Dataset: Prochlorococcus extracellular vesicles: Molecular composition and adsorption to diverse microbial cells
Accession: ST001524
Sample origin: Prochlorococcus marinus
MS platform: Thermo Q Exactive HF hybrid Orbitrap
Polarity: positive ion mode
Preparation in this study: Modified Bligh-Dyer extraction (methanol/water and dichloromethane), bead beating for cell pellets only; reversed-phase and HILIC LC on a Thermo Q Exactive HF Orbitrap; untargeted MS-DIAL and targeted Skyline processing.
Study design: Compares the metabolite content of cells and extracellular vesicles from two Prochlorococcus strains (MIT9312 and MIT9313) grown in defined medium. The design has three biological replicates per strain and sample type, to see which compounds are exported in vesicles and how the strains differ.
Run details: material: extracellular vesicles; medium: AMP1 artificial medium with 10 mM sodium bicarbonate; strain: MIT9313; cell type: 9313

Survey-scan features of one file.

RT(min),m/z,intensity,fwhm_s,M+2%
24.64,154.098,2.3e5,37,-
24.64,231.116,2.3e5,26,-
24.64,217.946,1.9e5,18,-
24.64,167.093,1.5e5,31,-
24.64,136.950,1.2e5,21,-
24.64,241.926,1.1e5,16,-
24.64,131.082,1.0e5,24,-
24.64,536.166,9.7e4,25,-
24.64,228.069,7.1e4,21,-
24.64,346.890,5.6e4,20,-
24.64,300.901,5.4e4,7,-
24.64,194.104,5.4e4,20,-
24.64,151.087,4.9e4,20,-
24.65,239.928,4.0e5,21,-
24.65,87.092,3.0e5,25,-
24.65,126.103,2.8e5,28,-
24.65,128.082,2.5e5,31,-
24.65,142.111,1.6e5,28,-
24.65,142.098,1.4e5,28,-
24.65,141.077,1.1e5,26,-
24.65,130.098,1.0e5,22,-
24.65,150.103,1.0e5,25,-
24.65,256.899,9.9e4,15,-
24.65,256.866,7.4e4,7,-
24.65,81.045,5.6e4,19,-
24.65,124.938,4.9e4,17,-
24.67,90.092,4.5e5,37,-
24.67,138.066,3.5e5,38,-
24.67,115.087,1.6e5,28,-
24.67,127.050,1.2e5,25,-
24.67,165.064,8.9e4,7,-
24.67,120.056,8.8e4,24,-
24.69,111.056,4.1e5,36,-
24.69,100.076,2.1e5,30,-
24.69,135.067,1.2e5,25,-
24.69,161.082,8.6e4,22,-
24.69,198.185,5.3e4,17,-
24.69,177.077,4.6e4,18,-
24.69,537.166,4.2e4,17,-
24.69,95.050,4.1e4,17,-
24.70,88.076,4.8e5,34,-
24.70,137.984,4.4e5,30,-
24.70,176.093,2.7e5,32,-
24.70,179.011,1.5e5,28,-
24.70,225.207,1.1e5,26,-
24.70,233.924,8.3e4,22,-
24.70,252.046,8.0e4,15,-
24.70,266.223,6.6e4,22,-
24.70,96.958,5.5e4,17,-
24.72,137.082,3.8e5,38,-
24.72,86.061,2.0e5,31,-
24.72,136.062,1.5e5,27,-
24.72,148.087,1.3e5,28,-
24.72,131.118,9.9e4,25,-
24.72,166.046,7.3e4,19,-
24.72,100.040,6.9e4,21,-
24.72,219.944,5.5e4,17,-
24.72,234.077,4.2e4,16,-
24.73,126.066,5.4e5,35,-
24.73,125.082,3.5e5,38,-
24.73,284.889,1.5e5,25,-
24.73,129.066,1.4e5,28,-
24.73,98.061,8.8e4,22,-
24.73,158.093,7.2e4,20,-
24.73,165.114,6.9e4,21,-
24.73,402.818,5.1e4,15,-
24.73,205.108,4.8e4,17,-
24.73,191.028,4.0e4,17,-
24.73,197.104,3.8e4,16,-
24.73,251.950,3.7e4,13,-
24.75,125.071,4.6e5,38,-
24.75,222.921,3.5e5,27,-
24.75,150.077,6.5e4,20,-
24.75,179.126,4.9e4,19,-
24.75,396.810,4.4e4,13,-
24.76,111.092,2.5e5,28,-
24.76,124.004,1.3e5,26,-
24.76,106.087,1.1e5,25,-
24.76,243.207,1.1e5,21,-
24.76,169.109,4.6e4,19,-
24.76,183.088,4.6e4,16,-
24.76,153.114,4.5e4,15,-
24.78,201.973,4.2e5,22,-
24.78,144.982,2.5e5,27,-
24.78,138.103,1.3e5,25,-
24.78,139.087,1.1e5,28,-
24.78,219.989,1.0e5,24,-
24.78,306.871,9.1e4,21,-
24.78,150.051,5.8e4,16,-
24.78,190.109,5.3e4,18,-
24.78,120.102,5.2e4,19,-
24.78,226.180,5.0e4,16,-
24.78,113.108,4.4e4,16,-
24.78,178.109,4.4e4,11,-
24.78,189.114,4.0e4,15,-
24.78,249.185,4.0e4,16,-
24.78,172.133,3.7e4,14,-
24.80,171.149,2.9e5,31,-
24.80,111.067,2.5e5,30,-
24.80,164.093,7.4e4,23,-
24.80,404.849,6.5e4,15,-
24.80,318.112,5.1e4,17,-
24.80,163.076,4.2e4,15,-
24.80,128.071,3.9e4,16,-
24.80,610.184,3.7e4,13,-
24.81,178.123,4.5e5,38,-
24.81,223.116,2.5e5,31,-
24.81,319.895,1.2e5,22,-
24.81,97.040,1.1e5,25,-
24.81,340.843,1.1e5,21,-
24.81,318.861,7.5e4,19,-
24.81,91.051,7.0e4,19,-
24.81,380.836,6.8e4,19,-
24.81,420.822,6.3e4,22,-
24.81,87.067,4.7e4,17,-
24.81,113.060,4.3e4,12,-
24.81,223.021,4.3e4,16,-
24.81,267.977,4.0e4,13,-
24.81,335.871,3.8e4,14,-
24.83,165.051,1.5e5,23,-
24.83,155.082,8.1e4,24,-
24.83,173.082,6.4e4,20,-
24.83,116.071,6.4e4,21,-
24.83,180.062,5.8e4,17,-
24.83,195.975,5.3e4,15,-
24.83,129.070,5.3e4,16,-
24.83,224.918,4.4e4,17,-
24.83,117.070,4.3e4,15,-
24.85,87.056,4.3e5,36,-
24.85,102.067,3.2e5,36,-
24.85,137.071,7.8e4,24,-
24.85,203.970,6.8e4,18,-
24.85,228.196,6.3e4,21,-
24.85,102.075,4.1e4,16,-
24.85,518.799,3.8e4,5,-
24.86,262.907,5.5e5,24,-
24.86,127.087,2.6e5,34,-
24.86,117.066,2.3e5,29,-
24.86,217.951,2.0e5,17,-
24.86,116.082,1.7e5,30,-
24.86,240.924,1.5e5,22,-
24.86,139.098,1.2e5,25,-
24.86,85.051,6.8e4,21,-
24.86,115.095,6.1e4,20,-
24.86,199.181,5.6e4,17,-
24.86,341.878,5.4e4,18,-
24.86,113.082,5.0e4,17,-
24.86,146.093,4.9e4,16,-
24.86,169.097,4.8e4,14,-
24.86,133.076,4.7e4,18,-
24.86,172.116,4.0e4,14,-
24.88,270.279,1.6e5,27,-
24.88,325.903,1.5e5,15,-
24.88,244.997,1.2e5,20,-
24.88,324.869,1.0e5,16,-
24.88,250.988,1.0e5,17,-
24.88,420.808,7.7e4,13,-
24.88,442.790,7.4e4,13,-
24.88,417.873,6.5e4,13,-
24.88,364.862,6.4e4,16,-
24.88,239.139,6.1e4,16,-
24.88,269.011,5.6e4,14,-
24.88,528.354,5.3e4,15,-
24.88,376.859,5.3e4,14,-
24.88,426.817,5.2e4,10,-
24.88,540.766,4.9e4,8,-
24.88,447.347,4.9e4,13,-
24.88,304.922,4.6e4,12,-
24.88,237.001,4.5e4,13,-
24.88,282.973,4.2e4,13,-
24.89,124.044,2.7e5,23,-
24.89,130.086,2.6e5,35,-
24.89,166.071,1.8e5,22,-
24.89,127.062,1.7e5,30,-
24.89,105.066,8.9e4,22,-
24.89,281.946,4.8e4,14,-
24.91,129.077,2.1e5,27,-
24.91,82.014,1.8e5,24,-
24.91,89.072,1.4e5,28,-
24.91,146.980,1.1e5,25,-
24.91,297.916,8.4e4,15,-
24.91,154.061,6.6e4,22,-
24.93,112.051,2.3e5,31,-
24.93,181.048,1.4e5,24,-
24.93,221.023,1.2e5,22,-
24.93,168.077,1.0e5,27,-
24.93,276.196,7.6e4,20,-
24.93,184.075,7.6e4,22,-
24.93,142.054,5.5e4,16,-
24.93,138.027,5.4e4,17,-
24.93,518.784,4.8e4,11,-
24.93,323.967,4.3e4,11,-
24.94,218.984,5.3e5,15,-
24.94,205.004,4.0e5,16,-
24.94,204.007,3.3e5,15,-
24.94,104.071,3.3e5,30,-
24.94,221.017,2.9e5,14,-
24.94,142.061,2.6e5,29,-
24.94,142.052,1.9e5,23,-
24.94,167.068,1.8e5,25,-
24.94,357.934,1.4e5,8,-
24.94,260.997,1.4e5,13,-
24.94,313.000,1.3e5,17,29
24.94,208.039,1.3e5,23,-
24.94,225.021,1.1e5,18,-
24.94,259.964,1.0e5,15,-
24.94,338.342,1.0e5,21,-
24.94,360.884,9.4e4,11,-
24.94,348.977,9.3e4,11,-
24.94,382.853,8.3e4,11,-
24.94,258.977,8.3e4,21,-
24.94,206.078,8.2e4,19,-
24.94,182.032,7.7e4,17,-
24.94,200.042,7.2e4,16,-
24.94,193.057,6.6e4,20,-
24.94,102.092,6.4e4,23,-
24.94,474.821,6.3e4,7,-
24.94,184.037,5.7e4,18,-
24.94,502.810,5.0e4,7,-
24.94,229.191,4.9e4,17,-
24.94,384.928,4.0e4,6,-
24.94,400.903,3.7e4,10,-
